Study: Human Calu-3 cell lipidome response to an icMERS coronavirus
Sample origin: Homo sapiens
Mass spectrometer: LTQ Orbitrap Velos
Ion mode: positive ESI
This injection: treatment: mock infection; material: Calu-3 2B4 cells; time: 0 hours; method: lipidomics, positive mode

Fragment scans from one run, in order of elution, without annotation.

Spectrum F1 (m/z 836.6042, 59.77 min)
[183.9936, 4] [651.6443, 19] [653.6512, 23] [749.6127, 3] [776.8491, 8] [777.6522, 100]

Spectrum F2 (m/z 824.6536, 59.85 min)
[184.0403, 63] [185.0370, 4] [639.7285, 3] [641.6840, 23] [681.7420, 3] [682.7780, 5] [683.7160, 45] [765.0020, 6] [765.6881, 100] [781.7268, 4]

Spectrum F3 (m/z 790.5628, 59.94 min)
[184.0190, 60] [185.0116, 10] [185.9992, 3] [605.6698, 100] [747.6400, 5]

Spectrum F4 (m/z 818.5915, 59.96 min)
[95.0852, 3] [120.9663, 3] [125.0002, 3] [146.9819, 21] [164.0086, 7] [184.0735, 100] [185.0772, 9] [186.0779, 8] [264.2696, 2] [307.3004, 3] [371.1755, 5] [371.2260, 11] [387.2899, 14] [432.3265, 2] [613.5580, 5] [633.5828, 4] [635.5377, 16] [655.5654, 5] [677.5474, 17] [759.5295, 23]

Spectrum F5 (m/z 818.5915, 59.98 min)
[184.0367, 4] [371.2232, 3] [387.3276, 7] [432.3945, 22] [619.7590, 3] [633.6918, 100] [677.6409, 8] [695.6164, 4] [759.6218, 43] [775.6489, 13] [800.7700, 6]

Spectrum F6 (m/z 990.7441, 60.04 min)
[390.0131, 5] [648.8551, 7] [666.7700, 100] [729.7695, 6] [772.6860, 5] [804.8877, 6] [808.7076, 9] [810.6100, 17] [824.7206, 8] [827.2004, 5] [828.7350, 18] [836.4560, 6] [842.8781, 7] [867.6700, 6] [905.7569, 12] [930.9283, 20] [932.4280, 8] [933.0330, 7] [955.3587, 12] [964.8644, 6] [972.6767, 37] [973.5810, 16]

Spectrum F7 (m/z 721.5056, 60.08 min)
[183.9752, 100] [184.9760, 22] [186.0472, 6] [359.2825, 5] [364.2192, 16] [371.0924, 12] [397.3095, 4] [398.1864, 3] [465.3642, 3] [483.4596, 3] [581.5909, 3] [597.4318, 3] [623.7383, 4] [624.6690, 3] [661.4915, 3] [662.5524, 3] [663.6102, 11] [664.6580, 4] [679.5930, 5] [703.6980, 10] [704.6879, 16] [705.4995, 11]

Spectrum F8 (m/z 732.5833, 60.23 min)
[95.0855, 5] [97.1011, 4] [109.1012, 4] [121.1014, 3] [135.1171, 4] [184.0736, 100] [266.2846, 6] [267.2881, 7] [294.2898, 3] [295.3181, 3] [339.2901, 16] [340.2934, 27] [341.2961, 17] [364.2617, 8] [365.2652, 10] [366.2679, 6] [367.3214, 35] [368.3248, 71] [369.3272, 50] [392.2927, 3] [393.2964, 4] [394.2987, 3]

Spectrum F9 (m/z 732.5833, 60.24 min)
[184.0475, 16] [267.3124, 4] [339.3489, 8] [340.3676, 13] [341.3442, 7] [364.3418, 75] [365.3367, 100] [366.3171, 52] [367.3596, 22] [368.3714, 36] [369.3857, 27] [391.3497, 3] [392.3460, 29] [393.3484, 50] [394.3398, 27] [419.3882, 4] [420.4042, 2] [591.6923, 4] [713.7437, 7] [714.6929, 45]

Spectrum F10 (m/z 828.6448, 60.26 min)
[184.0205, 100] [440.4103, 3] [629.6616, 17] [643.6885, 5] [687.7723, 9] [705.7061, 4] [768.5557, 8] [769.6682, 10] [784.6490, 6] [785.6629, 54] [810.8618, 5]

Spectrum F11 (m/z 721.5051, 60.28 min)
[184.0092, 100] [185.0580, 14] [580.7050, 8] [623.7223, 3] [660.8139, 2] [663.6754, 6] [685.9967, 3] [703.0648, 3] [703.8295, 9] [704.8643, 2]

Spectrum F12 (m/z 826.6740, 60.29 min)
[120.9663, 7] [124.9999, 3] [146.9817, 2] [164.0085, 9] [184.0734, 100] [185.0770, 20] [186.0779, 6] [222.0139, 6] [335.3310, 4] [487.2219, 6] [605.5503, 3] [627.5336, 2] [685.5536, 16] [703.5638, 2] [783.5295, 16]

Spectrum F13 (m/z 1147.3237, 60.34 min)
[429.1480, 50] [530.5254, 21] [541.4359, 21] [542.5609, 39] [695.7789, 19] [740.8318, 24] [774.6608, 22] [797.9453, 19] [815.7781, 22] [854.7977, 33] [876.7720, 26] [898.8892, 20] [920.7733, 21] [945.9582, 38] [983.1356, 26] [992.3921, 35] [1072.4192, 44] [1101.8827, 29] [1113.2950, 100] [1130.0693, 69] [1131.2059, 45] [1132.0269, 22]

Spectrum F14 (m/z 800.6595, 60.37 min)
[184.0234, 100] [184.9946, 16] [186.0377, 5] [615.7414, 3] [620.6927, 4] [657.7439, 2] [658.7177, 7] [659.6534, 52] [677.6765, 2] [740.6773, 7] [741.6311, 6] [757.5674, 16] [781.8101, 3] [782.7320, 15]

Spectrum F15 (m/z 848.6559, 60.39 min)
[125.0000, 1] [184.0736, 34] [185.0773, 1] [848.6591, 100]

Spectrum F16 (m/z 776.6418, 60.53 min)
[184.0216, 100] [184.9836, 18] [185.9963, 4] [652.6719, 16] [733.5870, 3] [776.6376, 7]

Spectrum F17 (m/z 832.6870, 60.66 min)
[183.9764, 29] [385.3039, 9] [386.3415, 13] [387.3173, 10] [415.3380, 10] [418.2709, 21] [446.3250, 40] [447.3647, 59] [448.3613, 31] [518.1421, 6] [630.6464, 6] [633.5829, 38] [647.6907, 25] [670.6679, 7] [691.6073, 100] [773.5697, 39] [774.6474, 14] [789.5955, 13] [803.4606, 17] [814.6564, 40] [815.5867, 8] [823.4541, 9]

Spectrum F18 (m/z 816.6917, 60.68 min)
[125.0000, 4] [184.0737, 100] [185.0772, 30] [186.0780, 20] [187.0817, 2]

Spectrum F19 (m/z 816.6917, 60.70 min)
[184.0229, 100] [184.9987, 39] [186.0144, 26] [186.9751, 4] [492.2081, 2] [631.7416, 5] [675.5432, 2] [693.6255, 2] [757.6437, 8] [773.7233, 5] [797.8735, 2] [798.8061, 35] [799.8176, 2] [807.4041, 7]

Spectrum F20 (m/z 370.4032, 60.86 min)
[194.9498, 2] [329.0273, 7] [352.4248, 100] [353.2712, 10]

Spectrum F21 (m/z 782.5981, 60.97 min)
[183.9788, 3] [323.3656, 3] [361.3112, 18] [362.3059, 22] [363.3173, 10] [390.3282, 13] [392.3477, 3] [393.3600, 7] [420.3885, 69] [421.3817, 100] [422.3630, 44] [599.5949, 16] [602.6351, 6] [620.7759, 3] [641.6996, 33] [723.5643, 82] [738.6194, 6] [763.6573, 17] [764.6899, 27]

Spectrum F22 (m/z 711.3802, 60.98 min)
[337.3900, 81] [340.0331, 22] [441.3867, 3] [442.4807, 3] [470.3312, 2] [564.6769, 11] [565.6857, 100] [586.6536, 8] [587.6197, 54] [590.6996, 14] [591.6822, 49] [612.6510, 14] [613.6567, 26] [652.6351, 2] [653.6699, 3] [666.4938, 2] [692.8735, 7] [694.2338, 52]

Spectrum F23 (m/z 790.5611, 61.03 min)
[184.0104, 100] [184.9921, 14] [186.0637, 4] [348.3748, 2] [349.3742, 3] [605.6215, 54] [649.5657, 2] [731.5978, 3] [747.5356, 9] [771.7715, 5] [772.7276, 3]

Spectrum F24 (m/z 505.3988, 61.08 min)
[151.0254, 6] [163.0720, 3] [189.1144, 4] [193.1748, 5] [322.1067, 4] [349.4289, 5] [351.2895, 3] [417.4751, 5] [422.6766, 4] [429.4777, 3] [431.4774, 9] [445.4037, 11] [446.5260, 7] [447.4766, 8] [449.5419, 5] [454.6679, 5] [469.5573, 8] [477.6947, 3] [486.5752, 14] [487.5370, 100] [488.5671, 11] [497.1111, 10]

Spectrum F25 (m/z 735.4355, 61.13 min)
[183.9973, 45] [185.0353, 4] [322.0120, 29] [361.3827, 37] [379.3639, 100] [495.3589, 4] [589.7130, 7] [592.7177, 6] [593.6520, 14] [594.6667, 18] [611.6238, 12] [615.7734, 6] [637.6430, 11] [716.9348, 4] [718.2590, 28]

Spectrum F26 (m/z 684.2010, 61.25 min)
[147.0659, 8] [149.0452, 28] [167.0558, 4] [207.0328, 8] [221.0849, 46] [223.0642, 7] [225.0434, 28] [239.0957, 14] [266.9996, 8] [281.0518, 17] [285.0104, 18] [295.1039, 3] [299.0622, 14] [324.9871, 3] [341.0184, 100] [355.0707, 69] [359.0294, 80] [400.9851, 16] [415.0377, 3] [418.9959, 5] [429.0893, 41] [475.0039, 8]

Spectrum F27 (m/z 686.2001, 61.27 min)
[149.0451, 40] [221.0847, 65] [222.0853, 16] [223.0799, 20] [225.0433, 31] [239.0956, 18] [281.0516, 16] [285.0104, 14] [299.0616, 13] [341.0181, 82] [342.0187, 47] [343.0160, 85] [355.0704, 70] [356.0711, 44] [357.0682, 82] [359.0291, 63] [360.0298, 36] [361.0266, 66] [402.9828, 16] [429.0890, 45] [430.0899, 33] [431.0874, 100]

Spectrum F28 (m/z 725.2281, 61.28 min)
[267.2632, 4] [361.2769, 35] [362.3162, 17] [364.2508, 100] [365.2411, 44] [386.3229, 8] [470.5526, 4] [578.7968, 4] [579.7421, 7] [600.5601, 20] [601.5743, 19] [605.6464, 5] [626.6897, 9] [627.6823, 34] [665.8757, 6] [666.5800, 48] [667.7050, 8] [681.5657, 62] [682.5500, 23] [706.5981, 24] [707.5854, 38] [708.6224, 8]

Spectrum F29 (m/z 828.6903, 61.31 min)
[95.0855, 2] [109.1012, 2] [120.9663, 24] [121.1011, 2] [125.0000, 2] [145.9980, 4] [164.0086, 31] [176.9928, 2] [184.0735, 100] [185.0775, 5] [186.0779, 3] [335.3313, 10] [442.3068, 2] [463.2232, 4] [473.3010, 4] [489.2385, 11] [648.6296, 4] [665.5866, 6] [687.5695, 27] [705.5818, 4] [785.5470, 30]

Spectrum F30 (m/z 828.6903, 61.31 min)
[184.0176, 6] [442.3900, 7] [468.4067, 2] [489.3421, 3] [507.3893, 3] [629.6938, 5] [648.7968, 2] [665.8546, 3] [666.7658, 59] [667.3715, 3] [687.7087, 16] [705.7446, 9] [785.6819, 100] [810.8501, 4]
